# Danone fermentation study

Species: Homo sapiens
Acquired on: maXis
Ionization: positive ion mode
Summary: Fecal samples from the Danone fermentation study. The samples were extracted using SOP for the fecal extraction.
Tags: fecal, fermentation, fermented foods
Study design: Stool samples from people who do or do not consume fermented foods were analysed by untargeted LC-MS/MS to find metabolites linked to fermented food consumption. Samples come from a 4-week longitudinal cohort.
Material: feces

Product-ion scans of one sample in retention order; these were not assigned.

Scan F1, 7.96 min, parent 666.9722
VS >50%: 665.440
S 20-50%: 357.257 365.141 663.470 665.387
M 5-20%: 115.073 185.115 244.163 249.212 313.239 323.084 325.203 525.511 664.464

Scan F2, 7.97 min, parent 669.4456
VS >50%: 669.449
S 20-50%: 666.439
M 5-20%: 97.100 115.074 197.006 272.183 283.260 313.208 325.206 357.255 365.132 387.237 621.428 667.481

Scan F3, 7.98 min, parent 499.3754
VS >50%: 499.375
S 20-50%: 459.323
M 5-20%: 460.322 496.571 497.359
W <5%: 81.073 121.099 193.120 207.797 250.157 381.273 431.698 496.345 496.515

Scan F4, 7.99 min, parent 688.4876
VS >50%: 117.090 186.122 479.269
S 20-50%: 151.001 197.007 215.147 244.164 273.181 291.222 505.341 563.371 685.402 685.464 688.481

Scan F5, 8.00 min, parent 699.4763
VS >50%: 699.477
S 20-50%: 696.993
M 5-20%: 117.089 175.135 244.162 459.325 697.414 697.502
W <5%: 177.017 215.154 233.181 338.120 461.292 621.427

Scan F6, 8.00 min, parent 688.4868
VS >50%: 117.090 175.132 215.146 273.190
S 20-50%: 81.029 186.125 197.005 233.185 244.175 331.228 479.262 685.472 686.494 688.478

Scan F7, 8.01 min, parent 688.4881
VS >50%: 117.090 175.131 215.147
S 20-50%: 118.096 186.122 233.174 244.165 273.184 291.217 302.208 331.217 686.510 688.480
M 5-20%: 389.252

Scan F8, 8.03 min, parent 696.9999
VS >50%: 117.091 175.133 273.184 688.480 696.997
S 20-50%: 186.120 244.166 273.707 302.210 331.214 389.255 447.279 505.333 564.384

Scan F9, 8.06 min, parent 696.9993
VS >50%: 117.091 175.133 273.185 696.994
S 20-50%: 99.080 186.124 215.147 233.177 244.169 302.203 302.706 311.295 389.258 447.286

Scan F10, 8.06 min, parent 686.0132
VS >50%: 117.089 186.124
S 20-50%: 99.079 215.144 233.173 244.166 563.376
M 5-20%: 81.029 157.120 242.188 273.190 291.221 447.298 505.327

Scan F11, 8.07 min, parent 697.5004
VS >50%: 117.091 244.167 273.184 697.503
S 20-50%: 175.133 311.293 389.254 447.288 563.372 679.454 688.485 688.987 694.443 695.990

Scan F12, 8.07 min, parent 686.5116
VS >50%: 117.089 175.132 186.124 215.146
S 20-50%: 99.080 101.094 115.075 233.173 244.167 273.191 302.220 505.332 621.426 679.455

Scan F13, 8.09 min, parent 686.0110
VS >50%: 117.090
S 20-50%: 101.095 115.072 157.107 175.132 186.126 215.142 233.176 244.163 273.187 447.291 505.327 563.379 683.964

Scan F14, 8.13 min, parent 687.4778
VS >50%: 115.072 183.209 185.111 186.121 233.172 243.167 301.195 387.239 445.277 687.484
S 20-50%: 117.089 227.127 543.364 684.950

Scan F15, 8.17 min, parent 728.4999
VS >50%: 728.499
S 20-50%: 726.030
M 5-20%: 117.091 175.132 186.125 244.165 357.283 414.301 725.467 726.180 726.505 726.536
W <5%: 233.174 724.969

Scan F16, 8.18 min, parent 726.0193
VS >50%: 117.091 233.172 723.384 723.596 724.466 726.022
S 20-50%: 175.131 224.168 337.102 487.319 593.325 667.353 715.028 724.419

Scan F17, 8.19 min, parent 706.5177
VS >50%: 117.089 175.131 233.174
S 20-50%: 87.043 291.214 357.260 365.141 703.532 703.644 704.637
M 5-20%: 101.094 157.121 204.154 703.611

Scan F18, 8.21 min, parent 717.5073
VS >50%: 117.090 175.131
S 20-50%: 81.030 99.077 101.095 157.120 186.126 215.144 233.171 244.161 273.187 291.214 302.204 447.294

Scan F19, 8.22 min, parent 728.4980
VS >50%: 728.499
M 5-20%: 117.089 726.020 726.520
W <5%: 81.031 215.139 233.174 244.168 273.189 389.243 447.289 505.332 717.513 724.971

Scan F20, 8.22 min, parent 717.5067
VS >50%: 117.089 175.130 186.123 215.145
S 20-50%: 115.074 157.121 233.175 244.170 273.184 302.204 389.248 505.336 563.381 621.420

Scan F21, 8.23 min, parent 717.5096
VS >50%: 117.090 186.124 215.145 233.174 244.165 273.187
S 20-50%: 99.078 101.095 175.133 206.139 389.250 447.294 505.336 563.374

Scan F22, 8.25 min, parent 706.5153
VS >50%: 117.090 137.104 175.134 233.173
S 20-50%: 87.042 101.095 108.084 157.121 204.155 262.197 291.209 365.135 702.943 703.952

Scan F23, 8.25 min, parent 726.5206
VS >50%: 117.090 175.132 724.966 726.523
S 20-50%: 233.172 273.192 389.252 563.380 723.388 724.392 724.473
M 5-20%: 81.030 447.297 505.314

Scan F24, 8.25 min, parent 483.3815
VS >50%: 483.377
M 5-20%: 480.547 481.267 481.370 481.555
W <5%: 99.045 105.027 133.097 195.081 200.128 211.059 254.168 479.851 480.353

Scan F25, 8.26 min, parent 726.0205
VS >50%: 726.026
S 20-50%: 87.043 117.090 175.132 215.145 244.167 723.391 724.475
M 5-20%: 99.079 273.183 389.255 505.338 723.494 724.388

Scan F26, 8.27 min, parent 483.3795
VS >50%: 483.385
S 20-50%: 480.555
M 5-20%: 481.354 481.553
W <5%: 85.100 96.086 149.131 160.116 195.143 257.218 305.158 385.352 423.330 480.481

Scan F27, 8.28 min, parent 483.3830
VS >50%: 483.379
M 5-20%: 165.060 480.379 480.552 481.362 481.553
W <5%: 129.094 173.134 175.130 184.781 209.123 279.116 421.117 450.281

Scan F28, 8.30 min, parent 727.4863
VS >50%: 727.492
S 20-50%: 725.516
M 5-20%: 117.089 175.133 244.167 273.186 302.208 302.710 389.248 505.338 724.466 725.001 725.038 725.480

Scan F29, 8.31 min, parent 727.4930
VS >50%: 727.488
S 20-50%: 337.102 724.974 725.518
M 5-20%: 117.089 175.133 186.123 233.173 273.187 302.202 433.258 679.464 724.473 725.019

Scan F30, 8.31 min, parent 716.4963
VS >50%: 115.075 117.090 215.144
S 20-50%: 175.132 185.115 186.121 214.137 244.166 387.227 389.252 445.272 447.293 713.481 714.476

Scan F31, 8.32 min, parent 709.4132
VS >50%: 709.415
S 20-50%: 707.394
M 5-20%: 108.085 117.089 137.105 233.168 337.107 365.128 653.355 707.499
W <5%: 101.093 133.083 651.333 655.350

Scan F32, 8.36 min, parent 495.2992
VS >50%: 495.303
W <5%: 98.984 117.096 118.068 156.991 242.283 256.267 420.262 481.045 492.369 492.552 493.273 493.388 493.560

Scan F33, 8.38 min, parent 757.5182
VS >50%: 757.521
M 5-20%: 755.042 755.540
W <5%: 175.131 186.126 215.145 233.174 244.162 273.185 302.208 302.703 505.333 563.375 621.419

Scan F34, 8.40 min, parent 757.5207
VS >50%: 757.520
M 5-20%: 117.090 755.044 755.545
W <5%: 175.132 215.143 273.188 360.259 365.132 389.248 447.291 563.368 621.422 746.534

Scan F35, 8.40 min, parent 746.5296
VS >50%: 117.090 175.131 186.122 244.165
S 20-50%: 81.030 99.079 215.146 233.174 273.187 447.294 505.334 563.377 737.500 744.853

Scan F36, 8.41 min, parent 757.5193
VS >50%: 757.520
M 5-20%: 755.043 755.544
W <5%: 117.090 175.132 186.124 244.165 302.206 331.228 389.250 447.307 505.335 563.375 747.028

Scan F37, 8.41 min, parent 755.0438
VS >50%: 117.089 755.042
S 20-50%: 175.136 233.174 273.188 447.293 621.420
M 5-20%: 157.121 215.145 389.255 505.334 563.381 737.504 752.579

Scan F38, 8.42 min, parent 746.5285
VS >50%: 117.090 175.132
S 20-50%: 115.073 157.119 186.121 215.143 233.173 244.166 273.188 302.208 389.252 447.292 505.333 621.415

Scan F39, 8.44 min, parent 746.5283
VS >50%: 117.090 186.123 215.144 233.175 244.166 273.186
S 20-50%: 101.095 175.132 302.209 389.254 505.335 563.375 621.417 744.843

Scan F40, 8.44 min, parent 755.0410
VS >50%: 755.043
S 20-50%: 117.090 273.188 447.288 505.339 679.461
M 5-20%: 175.133 244.167 302.209 331.222 506.332 563.375 621.418 753.063

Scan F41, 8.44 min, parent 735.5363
VS >50%: 117.090 175.134 233.173
S 20-50%: 87.042 99.079 108.085 137.105 204.153 262.195 291.217
M 5-20%: 101.096 157.119 195.149 231.153

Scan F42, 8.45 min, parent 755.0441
VS >50%: 755.039
S 20-50%: 115.075 117.088 175.133 186.124 215.144 233.178 244.165 273.186 389.249 505.331 563.374 621.421 737.499

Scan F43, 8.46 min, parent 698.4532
VS >50%: 698.455
S 20-50%: 87.043 695.971
M 5-20%: 695.551 695.923 696.484
W <5%: 203.126 229.144 256.134 287.687 356.292 480.327 675.959 695.484

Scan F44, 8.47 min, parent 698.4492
VS >50%: 698.453
S 20-50%: 87.042 695.968
M 5-20%: 695.524 696.475
W <5%: 115.074 117.090 120.088 145.086 175.133 200.119 337.101 695.456 696.672

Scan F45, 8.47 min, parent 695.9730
VS >50%: 87.043 695.975
S 20-50%: 175.128 200.121
M 5-20%: 97.100 117.090 203.126 233.176 311.291 675.445 693.395 693.482 693.520 694.020

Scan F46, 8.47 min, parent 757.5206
VS >50%: 757.519
M 5-20%: 563.377 755.042 755.545
W <5%: 87.042 117.091 175.131 215.145 273.188 389.252 447.296 505.333 754.039 754.539

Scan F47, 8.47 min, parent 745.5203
VS >50%: 115.074 117.090 186.124 745.513
S 20-50%: 81.030 87.044 175.132 215.146 244.166 273.188 563.378 679.456 742.495 743.517

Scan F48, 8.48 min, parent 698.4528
VS >50%: 698.450
S 20-50%: 87.042 695.974 696.474
M 5-20%: 203.127 229.142 287.185 337.103 417.256 675.442 695.418 696.540
W <5%: 515.324 573.374

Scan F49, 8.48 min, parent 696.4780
VS >50%: 87.041 693.480 693.522 696.468
S 20-50%: 117.092 175.129 203.132 337.110 365.141 675.465 693.440 694.000 694.541
M 5-20%: 200.111

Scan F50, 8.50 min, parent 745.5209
VS >50%: 186.122 742.494 742.999 743.502 745.521
S 20-50%: 115.074 117.089 175.134 185.117 214.140 233.176 447.293 563.377 743.191

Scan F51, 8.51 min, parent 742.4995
VS >50%: 742.495
M 5-20%: 87.042 99.079 101.095 117.090 175.134 243.159 389.251 447.297 621.425 679.460 719.496 740.013 740.537

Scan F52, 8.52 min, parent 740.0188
VS >50%: 87.043 101.095 175.135 248.165 380.244 447.295 467.312 554.373 736.535 737.503 737.532 740.016
S 20-50%: 99.078 115.073

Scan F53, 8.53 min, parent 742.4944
VS >50%: 742.498
M 5-20%: 81.030 87.043 99.081 117.092 447.284 563.381 621.420 679.458 719.497 739.513 739.592 740.021 740.523

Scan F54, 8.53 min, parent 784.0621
VS >50%: 784.063
S 20-50%: 117.090 233.174 291.218 780.472 781.573
M 5-20%: 175.128 215.148 331.211 429.274 447.296 506.331 619.437 780.525

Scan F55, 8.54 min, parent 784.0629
VS >50%: 784.063
S 20-50%: 117.091 389.249 781.585
M 5-20%: 175.135 233.179 244.168 260.236 331.225 563.375 588.535 750.593 775.559 781.469

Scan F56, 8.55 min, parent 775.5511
VS >50%: 117.089 175.131 186.125 215.146
S 20-50%: 115.074 157.101 184.076 233.176 244.163 291.213 302.206 737.504 773.570
M 5-20%: 273.183

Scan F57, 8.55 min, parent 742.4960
VS >50%: 742.500
M 5-20%: 87.042 99.080 115.074 117.087 273.187 302.206 331.213 679.476 739.565 740.019 740.524 740.570
W <5%: 467.308

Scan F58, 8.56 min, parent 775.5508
VS >50%: 117.090 175.131 186.123 215.144 233.172 244.166 273.185
S 20-50%: 99.079 101.095 184.072 291.217 389.251 447.297 505.335

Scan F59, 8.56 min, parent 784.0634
VS >50%: 781.578 784.058
S 20-50%: 117.089 157.120 175.132 233.173 260.238 302.210 447.292 505.333 563.378 588.536 679.464
M 5-20%: 389.254

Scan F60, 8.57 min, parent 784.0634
VS >50%: 784.067
S 20-50%: 117.089 175.131 244.166 302.207 389.255 563.374 621.419 679.462 781.590
M 5-20%: 233.175 273.186 447.293 505.334

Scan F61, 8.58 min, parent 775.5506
VS >50%: 117.090 175.132 186.124 215.145 244.165 273.186
S 20-50%: 99.079 101.094 233.173 302.207 447.294 505.335 563.376 621.416

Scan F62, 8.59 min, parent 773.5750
VS >50%: 117.090 175.132 186.124 215.146 233.175 244.167 273.189
S 20-50%: 81.030 99.080 302.210 447.293 505.333 563.377 621.420

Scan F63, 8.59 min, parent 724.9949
VS >50%: 87.042 175.132 724.999
S 20-50%: 99.079 108.084 115.073 117.090 722.520
M 5-20%: 137.107 200.122 229.141 233.173 723.023 723.478

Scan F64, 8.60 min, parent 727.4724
VS >50%: 727.474
S 20-50%: 87.042 724.994 725.498
M 5-20%: 81.029 108.086 115.072 117.090 166.127 175.130 203.131 215.149 287.182 291.215

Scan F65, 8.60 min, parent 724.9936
VS >50%: 87.043 117.089 175.132 724.993
S 20-50%: 115.073 137.105 233.172 722.505
M 5-20%: 108.084 145.087 200.124 203.128 229.141 704.973

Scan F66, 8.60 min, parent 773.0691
VS >50%: 99.079 117.090 175.132 186.124 215.144 233.175 244.167
S 20-50%: 115.075 273.186 302.211 389.250 505.327 563.378 621.417

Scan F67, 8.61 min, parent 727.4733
VS >50%: 724.995 727.474
S 20-50%: 117.090 725.495
M 5-20%: 87.043 99.079 175.132 203.123 229.143 233.175 291.216
W <5%: 137.104 215.148 447.293

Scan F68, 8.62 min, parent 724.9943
VS >50%: 87.042 117.090 175.134 724.995
S 20-50%: 99.080 101.095 203.128 704.478 722.516 723.017
M 5-20%: 108.086 115.072 229.141 425.310

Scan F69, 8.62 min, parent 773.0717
VS >50%: 117.089 175.131 186.123 215.144 244.166
S 20-50%: 115.075 233.174 273.187 302.207 389.252 447.293 505.337 563.374 621.422

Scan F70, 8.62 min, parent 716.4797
VS >50%: 87.043
S 20-50%: 175.136 200.123 203.130 258.159
M 5-20%: 87.019 101.096 233.176 261.166 262.252 291.228 713.463 713.537 714.536

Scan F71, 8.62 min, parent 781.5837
VS >50%: 99.079 117.090 186.123 244.166 273.185 302.212 389.251 447.288 505.334 563.376 621.416 775.553 779.460 781.579

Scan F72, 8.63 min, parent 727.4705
VS >50%: 727.475
S 20-50%: 87.043 725.001
M 5-20%: 99.079 108.084 115.074 117.089 175.131 200.121 233.176 291.213 337.103 704.472 725.497

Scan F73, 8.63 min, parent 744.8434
VS >50%: 744.845
S 20-50%: 117.090 742.502
M 5-20%: 99.080 101.094 157.125 175.133 186.121 244.167 496.325 621.424 737.510 742.990 743.195

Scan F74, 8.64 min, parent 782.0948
VS >50%: 117.091 389.254 447.299 505.331 563.378 621.419 679.464 737.499 779.455
S 20-50%: 175.130 186.125 273.184 302.209 365.134

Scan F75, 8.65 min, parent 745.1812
VS >50%: 745.175
M 5-20%: 81.028 115.075 175.131 233.177 389.249 438.289 447.290 496.329 505.329 554.368 679.463 743.192 743.521

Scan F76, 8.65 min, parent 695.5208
VS >50%: 695.527
S 20-50%: 693.492
M 5-20%: 87.040 97.065 101.069 123.124 175.141 337.231 395.262 397.297 421.367 461.342 487.337 692.470

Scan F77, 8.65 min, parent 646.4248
VS >50%: 337.106 646.434
S 20-50%: 644.442
M 5-20%: 101.094 117.090 157.119 235.155 322.216 527.410 643.444 643.491 643.564 643.937 643.973

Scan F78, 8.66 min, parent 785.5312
VS >50%: 785.531
S 20-50%: 117.089 365.137
M 5-20%: 115.076 175.131 389.253 447.294 505.339 506.338 563.378 621.418 679.458 783.057 783.561

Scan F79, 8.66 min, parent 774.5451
VS >50%: 771.514 772.018
S 20-50%: 81.030 115.074 117.091 175.132 215.144 233.175 244.167 273.189 302.205 389.249 772.521
M 5-20%: 505.332

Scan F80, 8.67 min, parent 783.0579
VS >50%: 365.136
S 20-50%: 115.073 117.090 175.131 233.177 337.103 366.140 389.255 447.297 505.337 505.351 563.384 621.421 783.064

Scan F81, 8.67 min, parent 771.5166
VS >50%: 771.517
S 20-50%: 117.090 769.042 769.545
M 5-20%: 87.042 99.079 115.073 175.133 186.123 215.144 233.174 244.166 273.186 563.376

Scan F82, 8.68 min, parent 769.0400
VS >50%: 81.028 87.043 117.091 157.120 175.130 233.177 337.101 765.529 769.037
S 20-50%: 108.085 115.072 679.460 720.489 748.513

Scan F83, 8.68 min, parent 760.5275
VS >50%: 87.042 757.519 758.026 758.537
S 20-50%: 101.094 115.072 175.129 229.143 258.163 287.183 291.217 337.105 417.245 756.990

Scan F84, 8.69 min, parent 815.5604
VS >50%: 815.564
S 20-50%: 813.073 813.585
M 5-20%: 99.081 115.075 175.129 215.144 325.218 447.292 467.814 505.332 563.373 679.467 737.506

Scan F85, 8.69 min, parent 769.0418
VS >50%: 87.042 769.047
S 20-50%: 99.078 108.084 117.091 175.132 184.071 260.234 273.184 533.331 588.530 748.504 766.020 767.502

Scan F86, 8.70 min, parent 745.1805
VS >50%: 745.183
S 20-50%: 743.525
M 5-20%: 87.043 99.079 101.095 117.090 157.122 175.132 186.123 233.171 305.871 496.329 737.513 743.188

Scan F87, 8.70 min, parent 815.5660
VS >50%: 815.560
S 20-50%: 813.084 813.585
M 5-20%: 117.090 175.132 186.123 679.455
W <5%: 99.078 101.095 115.074 244.167 273.190 525.348 795.549

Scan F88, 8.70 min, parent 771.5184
VS >50%: 771.519
S 20-50%: 769.544
M 5-20%: 87.042 99.079 115.072 117.089 175.130 273.178 291.222 389.249 748.508 749.017 769.042
W <5%: 679.456

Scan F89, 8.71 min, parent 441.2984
VS >50%: 441.302
M 5-20%: 87.040 121.134 335.273 351.684 384.410 438.509 439.517
W <5%: 163.901 179.052 243.177 245.185 315.155 438.442

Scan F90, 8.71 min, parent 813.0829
VS >50%: 117.091 813.082
S 20-50%: 99.079 101.094 157.119 175.132 186.121 233.178 325.215 563.371 679.472 809.467 809.506 810.604

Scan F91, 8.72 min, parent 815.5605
VS >50%: 815.561
S 20-50%: 813.083
M 5-20%: 117.090 175.132 813.587
W <5%: 101.096 233.172 273.186 302.204 389.258 447.300 467.309 505.328 621.423
